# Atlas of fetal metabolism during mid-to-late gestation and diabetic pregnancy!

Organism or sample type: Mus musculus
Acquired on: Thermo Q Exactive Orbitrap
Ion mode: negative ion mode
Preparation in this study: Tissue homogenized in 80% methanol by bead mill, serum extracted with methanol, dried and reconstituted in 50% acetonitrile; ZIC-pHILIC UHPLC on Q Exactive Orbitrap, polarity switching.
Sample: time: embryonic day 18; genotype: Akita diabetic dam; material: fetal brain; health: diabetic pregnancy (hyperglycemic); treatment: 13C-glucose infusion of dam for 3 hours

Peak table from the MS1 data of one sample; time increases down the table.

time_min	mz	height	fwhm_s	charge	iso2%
6.47	341.0366	6.8e4	19	-	-
6.47	279.0522	5.4e4	32	-	-
6.47	347.0837	5.4e4	16	-	-
6.47	153.0155	5.3e4	19	-	-
6.47	154.0165	5.1e4	19	-	-
6.47	168.0172	5.1e4	19	-	-
6.47	197.0211	4.4e4	22	-	-
6.47	403.0274	3.6e4	12	-	-
6.47	167.0769	3.2e4	22	-	-
6.47	400.0903	2.7e4	22	-	-
6.47	157.0104	2.6e4	25	-	-
6.47	345.0666	2.3e4	22	-	-
6.47	238.0496	2.0e4	19	-	-
6.47	390.1421	2.0e4	22	-	-
6.47	114.9567	1.8e4	47	-	-
6.52	413.0705	1.2e5	19	-	-
6.52	357.0316	1.1e5	22	-	-
6.52	182.9562	7.5e4	66	-	-
6.52	227.1027	6.0e4	90	-	-
6.52	267.0246	5.7e4	16	-	-
6.52	282.1188	3.9e4	34	-	-
6.52	435.0528	3.6e4	16	-	-
6.52	379.0283	3.1e4	12	-	-
6.52	374.0581	3.0e4	19	-	-
6.52	331.0525	2.7e4	16	-	-
6.52	184.9533	2.3e4	38	-	-
6.52	161.0556	2.2e4	16	-	-
6.52	340.9853	2.1e4	16	-	-
6.52	182.9798	2.1e4	16	-	-
6.52	253.0921	1.9e4	19	-	-
6.52	346.1169	1.7e4	12	-	-
6.52	156.9419	1.7e4	12	-	-
6.52	419.0072	1.5e4	12	-	-
6.58	307.0663	1.4e5	28	1	-
6.58	377.0578	1.3e5	25	-	-
6.58	257.0772	5.9e4	22	-	-
6.58	134.9881	4.4e4	32	-	-
6.58	252.0545	3.7e4	31	-	-
6.58	125.0342	2.8e4	13	-	-
6.58	353.0887	2.7e4	35	-	-
6.58	456.1298	2.6e4	16	-	-
6.58	74.9924	2.4e4	128	-	-
6.63	205.0366	9.5e4	19	-	-
6.63	254.8814	9.4e4	22	-	-
6.63	252.8833	8.4e4	22	-	-
6.63	182.8955	8.3e4	28	-	-
6.63	411.0814	7.7e4	22	-	-
6.63	248.9445	7.6e4	16	-	-
6.63	142.9159	7.3e4	19	-	-
6.63	246.9465	7.3e4	16	-	-
6.63	140.9179	6.9e4	22	-	-
6.63	333.0681	6.8e4	16	-	-
6.63	252.9348	6.8e4	22	-	-
6.63	254.9325	6.1e4	25	-	-
6.63	271.9594	5.6e4	25	-	-
6.63	203.0524	4.5e4	13	-	-
6.63	303.0012	4.5e4	13	-	-
6.63	196.0733	3.2e4	13	-	-
6.63	192.9871	2.8e4	13	-	-
6.63	284.1247	1.9e4	19	-	-
6.68	80.9154	2.3e5	25	-	-
6.68	78.9174	2.0e5	28	-	-
6.68	320.0913	1.8e5	22	-	-
6.68	269.9614	7.2e4	25	-	-
6.68	257.8185	5.2e4	13	-	-
6.68	239.0294	4.3e4	13	-	-
6.68	170.8321	3.6e4	13	-	-
6.68	239.1142	3.4e4	16	-	-
6.68	268.9297	3.4e4	13	-	-
6.68	288.9560	2.2e4	13	-	-
6.74	325.0938	1.9e5	22	1	-
6.74	269.0154	9.1e4	18	-	-
6.74	327.0856	7.8e4	21	-	-
6.74	293.0542	7.1e4	18	-	-
6.74	357.0667	6.8e4	40	-	-
6.74	317.1081	6.2e4	22	-	-
6.74	132.8665	5.6e4	37	-	-
6.74	324.0973	5.5e4	22	-	-
6.74	284.0485	3.9e4	15	-	-
6.74	331.1142	3.8e4	19	-	-
6.74	96.9433	3.7e4	15	-	-
6.79	347.1020	1.6e5	21	1	-
6.79	285.0448	1.5e5	21	-	-
6.79	377.1555	1.3e5	15	-	-
6.79	174.0396	1.2e5	37	-	-
6.79	290.9903	1.2e5	18	-	-
6.79	381.0837	1.2e5	21	-	-
6.79	92.9266	1.2e5	18	-	-
6.79	288.9923	1.1e5	21	-	-
6.79	363.0217	9.5e4	18	-	-
6.79	184.0807	9.2e4	25	-	-
6.79	94.9236	8.3e4	18	-	-
6.79	373.0977	7.9e4	18	-	-
6.79	370.1393	7.7e4	15	-	-
6.79	355.1044	7.6e4	25	-	-
6.79	267.0175	7.4e4	18	-	-
6.79	305.0443	6.1e4	61	-	-
6.79	572.0784	5.8e4	21	-	-
6.79	362.0263	5.4e4	15	-	-
6.79	304.0152	5.2e4	18	-	-
6.79	338.0615	5.2e4	12	-	-
6.79	186.0873	5.1e4	21	-	-
6.79	196.0640	5.0e4	25	-	-
6.79	289.9955	4.7e4	15	-	-
6.79	134.8636	4.3e4	25	-	-
6.79	306.0122	3.9e4	18	-	-
6.79	292.0028	3.5e4	12	-	-
6.79	290.9989	3.4e4	12	-	-
6.79	291.0649	3.3e4	15	-	-
6.79	190.0500	3.1e4	16	-	-
6.84	256.1127	2.1e5	18	-	-
6.84	220.0573	2.0e5	21	1	31
6.84	134.8932	1.9e5	12	-	-
6.84	326.0640	1.5e5	15	-	-
6.84	286.0694	1.4e5	18	-	-
6.84	253.1027	1.3e5	18	-	-
6.84	160.0602	1.2e5	21	-	-
6.84	227.0851	1.2e5	21	-	-
6.84	183.0276	1.1e5	31	-	-
6.84	283.1132	1.1e5	18	-	-
6.84	222.0645	9.1e4	21	-	-
6.84	472.1296	8.3e4	18	-	-
6.84	251.0534	8.2e4	15	-	-
6.84	399.1302	8.1e4	15	-	-
6.84	348.0864	7.9e4	21	-	-
6.84	214.9954	7.7e4	31	-	-
6.84	286.9114	6.8e4	21	-	-
6.84	209.9330	6.1e4	18	-	-
6.84	285.1199	6.0e4	18	-	-
6.84	96.9938	5.3e4	18	-	-
6.84	292.0897	4.7e4	15	-	-
6.84	316.0795	4.6e4	15	-	-
6.84	211.0824	4.5e4	18	-	-
6.84	291.9936	4.5e4	12	-	-
6.84	418.1109	4.4e4	21	-	-
6.84	162.0669	4.1e4	12	-	-
6.84	374.1450	3.7e4	15	-	-
6.84	380.0870	3.6e4	12	-	-
6.84	191.0661	2.9e4	21	-	-
6.88	185.0113	2.3e5	18	-	-
6.88	249.0561	2.2e5	18	-	-
6.88	209.0656	1.9e5	18	-	-
6.88	195.0095	1.9e5	15	-	-
6.88	249.0465	1.8e5	18	-	-
6.88	144.0050	1.7e5	27	-	-
6.88	321.0004	1.7e5	18	-	-
6.88	319.0025	1.7e5	18	-	-
6.88	244.0223	1.4e5	24	-	-
6.88	178.0054	1.4e5	12	-	-
6.88	250.0498	1.4e5	18	-	-
6.88	429.1404	1.3e5	18	-	-
6.88	344.0739	1.2e5	15	-	-
6.88	250.0595	1.1e5	15	-	-
6.88	118.0535	9.5e4	21	-	-
6.88	295.0548	9.4e4	12	-	-
6.88	292.0155	9.4e4	15	-	-
6.88	245.0064	9.2e4	31	-	-
6.88	311.1079	8.8e4	21	-	-
6.88	306.1493	8.7e4	15	-	-
6.88	114.0295	8.3e4	15	-	-
6.88	366.0567	8.0e4	15	-	-
6.88	210.0690	6.5e4	18	-	-
6.88	274.1770	5.8e4	21	-	-
6.88	401.0925	5.8e4	24	-	-
6.88	211.0727	4.8e4	15	-	-
6.88	500.1243	4.4e4	12	-	-
6.88	214.0480	4.3e4	12	-	-
6.88	344.1091	4.1e4	12	-	-
6.88	419.1034	3.9e4	15	-	-
6.88	191.0550	3.4e4	15	-	-
6.88	251.0627	3.3e4	12	-	-
6.88	228.9809	3.3e4	15	-	-
6.88	157.0860	2.7e4	62	-	-
6.88	94.9916	2.7e4	75	-	-
6.94	328.1240	2.0e5	15	-	-
6.94	72.0077	1.9e5	21	-	-
6.94	431.1030	1.8e5	21	1	-
6.94	74.0233	1.7e5	15	-	-
6.94	278.0632	1.5e5	18	-	-
6.94	276.0943	1.4e5	15	-	-
6.94	299.0243	1.0e5	27	-	-
6.94	279.0571	1.0e5	18	-	-
6.94	288.1196	9.3e4	18	-	-
6.94	405.1247	8.5e4	12	-	-
6.94	281.0734	8.5e4	18	-	-
6.94	279.0660	8.5e4	18	-	-
6.94	227.0885	8.4e4	28	-	-
6.94	226.9056	7.9e4	34	-	-
6.94	384.1186	7.8e4	12	-	-
6.94	329.1263	7.8e4	27	-	-
6.94	226.9583	7.4e4	24	-	-
6.94	329.1381	6.6e4	12	-	-
6.94	391.1352	6.6e4	12	-	-
6.94	330.1305	6.6e4	12	-	-
6.94	158.0422	6.1e4	15	-	-
6.94	280.0605	6.0e4	12	-	-
6.94	391.1087	5.9e4	21	-	-
6.94	429.0877	5.9e4	12	-	-
6.94	265.0018	5.1e4	28	-	-
6.94	227.0298	4.9e4	28	-	-
6.94	88.0026	4.7e4	78	-	-
6.94	280.0699	4.5e4	12	-	-
6.94	331.1339	4.3e4	12	-	-
6.94	245.0943	4.1e4	12	-	-
6.94	174.0072	4.1e4	12	-	-
6.99	118.0154	1.8e5	24	-	-
6.99	118.0363	1.8e5	15	-	-
6.99	118.0451	1.5e5	18	-	-
6.99	322.0941	1.4e5	15	-	-
6.99	256.0490	1.3e5	27	-	-
6.99	366.1201	1.3e5	15	-	-
6.99	443.1199	1.3e5	18	-	-
6.99	112.9865	1.3e5	40	-	-
6.99	118.0542	1.3e5	18	-	-
6.99	449.1137	1.1e5	18	-	-
6.99	399.0941	9.3e4	18	-	-
6.99	210.0326	8.8e4	30	-	-
6.99	368.1236	8.0e4	24	-	-
6.99	300.0849	7.4e4	15	-	-
6.99	119.0467	6.2e4	21	-	-
6.99	130.0128	5.6e4	37	-	-
6.99	118.0671	5.2e4	12	-	-
6.99	118.0440	5.2e4	18	-	-
6.99	413.1094	4.9e4	12	-	-
6.99	302.0723	4.5e4	12	-	-
6.99	158.0300	3.7e4	15	-	-
7.04	375.1136	2.2e5	21	-	-
7.04	369.1199	2.0e5	31	1	-
7.04	301.1236	1.9e5	18	-	-
7.04	381.0713	1.9e5	18	-	-
7.04	309.0935	1.7e5	18	-	-
7.04	219.0359	1.6e5	21	-	-
7.04	220.0390	1.6e5	18	-	-
7.04	118.0631	1.5e5	15	-	-
7.04	306.0989	1.3e5	18	-	-
7.04	414.1383	1.3e5	12	-	-
7.04	190.0311	1.2e5	21	-	-
7.04	375.1402	1.2e5	21	-	-
7.04	303.1304	1.1e5	12	-	-
7.04	270.1284	1.0e5	18	-	-
7.04	222.0457	8.9e4	15	-	-
7.04	201.0701	7.3e4	27	-	-
7.04	381.1339	6.9e4	18	-	-
7.04	369.0664	5.9e4	12	-	-
7.04	487.1459	5.6e4	15	-	-
7.04	144.0653	5.4e4	15	-	-
7.04	198.0602	5.2e4	18	-	-
7.04	442.1215	4.6e4	21	-	-
7.09	436.1574	1.9e5	15	-	-
7.09	433.1451	1.7e5	15	-	-
7.09	103.9975	1.7e5	439	-	-
7.09	254.0147	1.6e5	66	-	-
7.09	282.0509	1.6e5	15	-	-
7.09	118.0350	1.3e5	30	-	-
7.09	382.1028	1.1e5	12	-	-
7.09	195.1242	1.1e5	15	-	-
7.09	426.1289	9.7e4	15	-	-
7.09	195.0570	9.2e4	24	-	-
7.09	118.0846	8.3e4	21	-	-
7.09	442.1781	8.0e4	15	-	-
7.09	433.1115	7.5e4	21	-	-
7.09	177.0393	6.5e4	18	-	-
7.09	217.1185	5.8e4	15	-	-
7.09	389.0930	5.8e4	18	-	-
7.09	397.1146	5.0e4	24	-	-
7.09	297.9717	4.7e4	12	-	-
7.09	190.9491	4.1e4	46	-	-
7.09	191.0468	3.9e4	27	-	-
7.09	248.0710	3.8e4	12	-	-
7.09	178.0709	3.7e4	46	-	-
7.09	72.9917	3.6e4	24	-	-
7.14	226.0476	2.2e5	24	-	-
7.14	282.0645	2.1e5	21	-	-
7.14	334.0805	1.5e5	12	-	-
7.14	195.0194	1.5e5	21	-	-
7.14	299.1006	1.3e5	18	-	-
7.14	195.0778	1.1e5	21	-	-
7.14	242.0509	1.0e5	21	-	-
7.14	643.2471	9.7e4	12	-	-
7.14	152.9944	9.2e4	15	-	-
7.14	288.0847	9.1e4	21	-	-
7.14	102.0263	8.9e4	42	-	-
7.14	168.0419	8.7e4	21	-	-
7.14	306.0857	8.7e4	15	-	-
7.14	359.1189	8.2e4	33	-	-
7.14	78.9572	7.5e4	21	-	-
7.14	328.1158	7.3e4	12	-	-
7.14	302.0994	7.1e4	51	-	-
7.14	120.0368	6.9e4	42	-	-
7.14	397.0784	5.4e4	15	-	-
7.14	124.9995	4.8e4	12	-	-
7.14	385.0886	3.9e4	15	-	-
7.19	366.1080	2.1e5	15	-	-
7.19	88.0469	1.9e5	12	-	-
7.19	231.0979	1.7e5	24	-	-
7.19	370.1136	1.4e5	15	-	-
7.19	407.0791	1.3e5	12	-	-
7.19	372.1295	1.2e5	18	-	-
7.19	379.1448	1.0e5	18	-	-
7.19	182.9878	9.7e4	49	-	-
7.19	171.0289	5.5e4	12	-	-
7.24	309.0862	2.0e5	18	-	-
7.24	432.1279	1.4e5	24	-	-
7.24	334.0442	1.2e5	21	-	-
7.24	182.8970	1.1e5	112	-	-
7.24	631.1392	9.5e4	15	-	-
7.24	114.0265	9.4e4	39	-	-
7.24	892.2577	8.6e4	12	-	-
7.24	314.0179	8.1e4	15	-	-
7.24	279.0761	7.3e4	24	-	-
7.29	88.0418	1.8e5	21	-	-
7.29	88.0413	1.5e5	15	-	-
7.29	88.0616	1.4e5	24	-	-
7.29	886.2025	1.4e5	21	-	-
7.29	152.0427	1.4e5	24	-	-
7.29	125.9643	1.3e5	21	-	-
7.29	392.2001	1.3e5	15	-	-
7.29	81.9514	9.3e4	15	-	-
7.29	341.1491	8.1e4	21	-	-
7.29	207.9888	6.3e4	33	-	-
7.29	438.1481	6.2e4	18	-	-
7.29	253.0128	5.2e4	12	-	-
7.33	163.9984	2.2e5	33	-	-
7.33	335.0941	2.1e5	33	-	-
7.33	325.1243	2.1e5	27	1	-
7.33	131.0335	2.1e5	39	-	-
7.33	313.1344	2.0e5	21	-	-
7.33	167.9960	1.8e5	24	-	-
7.33	130.0656	1.8e5	15	-	-
7.33	123.0472	1.7e5	36	-	-
7.33	145.0785	1.7e5	30	-	-
7.33	228.0803	1.5e5	24	-	-
7.33	112.9863	1.5e5	15	-	-
7.33	880.1469	1.3e5	27	-	-
7.33	319.0774	1.2e5	15	-	-
7.33	331.1444	1.2e5	18	-	-
7.33	106.9793	1.2e5	21	-	-
7.33	376.0312	9.1e4	12	-	-
7.33	93.9712	8.4e4	21	-	-
7.33	270.0646	8.4e4	27	-	-
7.33	145.0494	7.6e4	45	-	-
7.33	309.1204	7.2e4	24	-	-
7.33	166.0213	6.7e4	63	-	-
7.33	333.0598	5.6e4	21	-	-
7.33	236.0041	5.2e4	27	-	-
7.33	184.9873	3.8e4	27	-	-
7.39	130.1007	2.1e5	21	-	-
7.39	167.0644	1.9e5	36	-	-
7.39	749.0793	1.6e5	24	-	-
7.39	353.0953	1.3e5	15	-	-
7.39	126.0395	1.1e5	21	-	-
7.39	912.1280	1.1e5	15	-	-
7.39	276.1305	1.0e5	18	-	-
7.39	149.9853	8.8e4	21	-	-
7.39	182.0649	8.5e4	42	-	-
7.39	116.0338	8.2e4	45	-	-
7.39	155.0643	7.5e4	57	-	-
7.39	88.0277	7.4e4	21	-	-
7.39	136.0504	7.2e4	30	-	-
7.39	874.0923	6.8e4	24	-	-
7.39	95.0124	6.7e4	30	-	-
7.39	477.1244	5.8e4	15	-	-
7.39	254.0332	5.6e4	30	-	-
7.44	174.9929	2.2e5	34	-	-
7.44	596.0836	1.7e5	18	-	-
7.44	793.1693	1.5e5	18	-	-
7.44	125.9860	1.5e5	30	-	-
7.44	95.9787	1.3e5	380	-	-
7.44	550.0667	1.3e5	22	-	-
7.44	337.0882	1.2e5	27	-	-
7.44	145.1085	1.2e5	18	-	-
7.44	130.0793	1.1e5	21	-	-
7.44	382.0616	1.0e5	24	-	-
7.44	181.0618	9.8e4	36	-	-
7.44	124.0799	9.4e4	27	-	-
7.44	526.1177	8.9e4	12	-	-
7.44	727.1527	8.8e4	12	-	-
7.44	292.0580	8.4e4	27	-	-
7.44	130.0132	7.1e4	36	-	-
7.44	721.0985	7.0e4	21	-	-
7.44	222.0611	6.6e4	36	-	-
7.44	115.0299	6.0e4	30	-	-
7.44	197.9744	5.4e4	18	-	-
7.49	175.0388	2.2e5	18	-	-
7.49	146.0577	2.1e5	24	-	-
7.49	278.0333	1.6e5	37	-	-
7.49	425.0530	1.6e5	18	-	-
7.49	149.0739	1.4e5	27	-	-
7.49	182.9910	1.1e5	45	-	-
7.49	182.9363	1.0e5	45	-	-
7.49	349.0648	1.0e5	15	-	-
7.49	470.0596	9.9e4	15	-	-
7.49	351.1315	9.7e4	18	-	-
7.49	766.1056	8.9e4	18	-	-
7.49	173.9911	7.5e4	43	-	-
7.49	174.0761	6.9e4	25	-	-
7.49	184.0715	4.6e4	33	-	-
7.49	374.0520	4.1e4	18	-	-
7.54	376.1002	1.9e5	24	-	-
7.54	382.5495	1.6e5	15	-	-
